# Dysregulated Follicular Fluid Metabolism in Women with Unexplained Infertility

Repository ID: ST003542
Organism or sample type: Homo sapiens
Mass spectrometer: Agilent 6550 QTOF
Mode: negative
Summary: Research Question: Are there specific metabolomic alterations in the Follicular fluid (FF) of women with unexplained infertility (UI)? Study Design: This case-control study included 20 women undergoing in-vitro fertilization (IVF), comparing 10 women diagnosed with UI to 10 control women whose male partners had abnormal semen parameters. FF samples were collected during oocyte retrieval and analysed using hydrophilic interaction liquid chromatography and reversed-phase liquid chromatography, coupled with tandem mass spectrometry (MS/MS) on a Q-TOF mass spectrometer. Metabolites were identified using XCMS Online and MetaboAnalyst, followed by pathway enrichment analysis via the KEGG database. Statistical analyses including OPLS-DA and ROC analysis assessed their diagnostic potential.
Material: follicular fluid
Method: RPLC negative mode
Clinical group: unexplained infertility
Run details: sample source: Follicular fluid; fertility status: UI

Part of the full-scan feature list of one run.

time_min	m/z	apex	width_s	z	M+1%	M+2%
3.83	190.8865	4.6e2	23	-	-	-
3.83	352.9963	3.6e2	12	-	-	-
3.88	212.8895	5.4e2	11	-	-	-
3.88	226.9868	4.8e2	12	-	-	-
3.88	372.9278	4.5e2	62	-	-	-
3.88	191.1027	3.9e2	17	-	-	-
3.88	312.8988	3.8e2	13	-	-	-
3.88	258.7597	3.5e2	14	-	-	-
3.90	178.9748	8.6e2	95	-	-	-
3.90	218.9842	8.5e2	58	-	-	-
3.90	280.9807	8.4e2	34	-	-	-
3.90	485.9830	7.2e2	20	-	-	-
3.90	373.0035	6.7e2	18	-	-	-
3.90	167.0176	6.1e2	10	-	-	-
3.90	170.9409	6.1e2	25	-	-	-
3.90	162.0166	6.1e2	7	-	-	-
3.90	338.9932	4.5e2	13	-	-	-
3.90	344.9869	4.3e2	13	-	-	-
3.90	368.9948	3.7e2	12	-	-	-
3.90	214.8496	3.3e2	9	-	-	-
3.92	198.9975	4.5e2	19	-	-	-
3.92	413.0005	3.4e2	12	-	-	-
3.93	270.9788	6.0e2	10	-	-	-
3.93	330.9929	5.9e2	19	-	-	-
3.93	322.9909	5.6e2	14	-	-	-
3.93	182.9485	5.5e2	8	-	-	-
3.93	274.9801	4.2e2	13	-	-	-
3.93	196.9994	3.9e2	17	-	-	-
3.93	428.9925	3.9e2	7	-	-	-
3.95	194.9846	5.1e2	59	-	-	-
3.95	342.9882	4.7e2	16	-	-	-
3.95	146.0215	4.1e2	13	-	-	-
3.95	103.9167	3.4e2	6	-	-	-
3.95	155.9064	3.3e2	9	-	-	-
3.95	414.1017	2.6e2	4	-	-	-
3.97	208.9798	5.1e2	46	-	-	-
3.97	132.9870	3.8e2	16	-	-	-
3.98	353.1535	4.2e3	85	1	19	-
3.98	194.9827	7.2e2	20	-	-	-
3.98	210.9956	6.2e2	17	-	-	-
